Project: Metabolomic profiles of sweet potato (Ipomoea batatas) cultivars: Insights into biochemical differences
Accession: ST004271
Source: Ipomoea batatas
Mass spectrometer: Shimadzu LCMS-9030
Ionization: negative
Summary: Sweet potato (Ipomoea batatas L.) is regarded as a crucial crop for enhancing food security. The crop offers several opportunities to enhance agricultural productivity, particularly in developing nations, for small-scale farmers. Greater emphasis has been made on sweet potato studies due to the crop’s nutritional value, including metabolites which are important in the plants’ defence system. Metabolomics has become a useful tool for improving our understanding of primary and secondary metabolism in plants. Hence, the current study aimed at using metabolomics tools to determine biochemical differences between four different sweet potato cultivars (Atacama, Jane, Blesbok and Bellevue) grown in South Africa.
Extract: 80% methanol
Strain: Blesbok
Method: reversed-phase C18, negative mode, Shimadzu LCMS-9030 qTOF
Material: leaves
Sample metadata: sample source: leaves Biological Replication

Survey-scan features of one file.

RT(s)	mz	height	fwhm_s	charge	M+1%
221	347.1347	9.6e2	3	-	-
221	875.2027	9.5e2	3	-	-
222	836.2168	2.9e3	5	-	-
222	999.2605	2.1e3	3	-	-
222	629.0877	2.0e3	4	-	-
222	206.0820	1.9e3	3	-	-
222	803.1882	1.3e3	7	-	-
222	533.2291	1.1e3	6	-	-
222	468.1628	9.8e2	8	-	-
222	979.2246	9.1e2	1	-	-
222	365.0518	3.5e3	4	-	-
222	532.2521	1.5e3	2	-	-
222	698.1722	1.3e3	10	-	-
222	532.2247	1.0e3	2	-	-
222	825.2324	9.9e2	3	-	-
222	865.2029	1.7e3	2	-	-
222	407.1099	1.4e3	6	-	-
222	503.1443	1.2e3	4	-	-
222	429.1780	1.2e3	3	-	-
222	663.1711	1.1e3	3	-	-
222	695.3009	9.4e2	3	-	-
222	668.1577	9.4e2	7	-	-
222	307.0839	2.7e3	3	-	-
222	899.2265	2.4e3	9	-	-
222	679.1887	1.1e3	2	-	-
222	403.1607	9.9e2	7	-	-
223	873.2287	1.6e3	3	-	-
223	397.1146	1.6e3	5	-	-
223	551.1783	1.4e3	8	-	-
223	851.2101	9.4e2	3	-	-
223	203.0923	2.2e3	4	-	-
223	410.0932	2.0e3	5	2	42
223	439.0838	1.6e3	5	-	-
223	929.2419	1.5e3	3	1	47
223	479.2505	1.3e3	4	-	-
223	161.0817	3.5e3	4	-	-
223	375.1315	3.4e3	3	1	20
223	359.0774	3.2e3	4	-	-
223	491.1206	2.4e3	4	-	-
223	281.1395	1.9e3	3	-	-
223	391.0707	1.6e3	3	1	31
223	463.2559	1.0e3	4	-	-
223	425.1464	9.9e2	4	-	-
223	819.2320	9.6e2	3	-	-
223	421.1363	2.5e3	4	1	24
223	865.1901	1.8e3	3	1	55
223	873.1002	1.4e3	3	-	-
223	659.1272	1.1e3	5	-	-
223	842.1721	3.6e3	4	1	49
223	998.2165	1.6e3	8	-	-
223	661.1218	1.2e3	4	-	-
224	469.1370	2.1e3	5	1	30
224	733.2387	1.8e3	3	-	-
224	563.1776	1.6e3	4	-	-
224	564.1814	1.5e3	4	-	-
224	587.1066	1.2e3	4	-	-
224	421.1657	1.2e3	5	-	-
224	492.1272	1.2e3	3	-	-
224	797.2485	1.0e3	2	-	-
224	432.1964	2.3e3	4	-	-
224	427.1241	1.8e3	5	-	-
224	857.2011	1.6e3	4	-	-
224	261.1342	1.5e3	4	-	-
224	527.1141	1.1e3	3	-	-
224	488.0973	9.3e2	5	-	-
224	789.2286	9.2e2	2	-	-
224	471.0823	9.1e2	3	-	-
224	441.1412	2.8e3	3	1	28
224	307.0803	2.3e3	2	-	-
224	470.0852	1.6e3	4	-	-
224	865.1763	1.4e3	3	-	-
224	999.2228	1.3e3	4	-	-
224	529.1577	1.2e3	4	-	-
224	978.2061	1.1e3	6	-	-
224	690.1474	1.0e3	4	-	-
224	539.1208	1.0e3	3	-	-
224	522.1099	9.4e2	2	-	-
224	561.1260	2.4e3	4	1	34
224	563.1416	2.3e3	6	1	39
224	524.1256	1.9e3	9	2	55
224	526.1128	1.8e3	3	2	47
224	821.3316	1.7e3	4	-	-
224	837.1976	1.6e3	2	-	-
224	809.4906	1.0e3	3	-	-
224	225.1129	9.5e2	3	-	-
224	475.1459	2.7e3	3	1	26
224	523.1194	2.0e3	8	-	-
224	695.3103	1.9e3	2	-	-
224	899.1738	1.8e3	4	-	-
224	347.0781	1.7e3	4	-	-
224	839.2249	1.2e3	2	-	-
224	497.1273	1.1e3	2	-	-
224	385.1648	1.0e3	2	-	-
224	599.1365	1.0e3	2	-	-
224	553.2068	9.1e2	5	-	-
225	465.1166	2.8e3	3	1	24
225	635.1625	2.6e3	3	1	42
225	977.2030	2.0e3	5	-	-
225	413.1462	1.6e3	3	1	29
225	357.2150	1.5e3	3	-	-
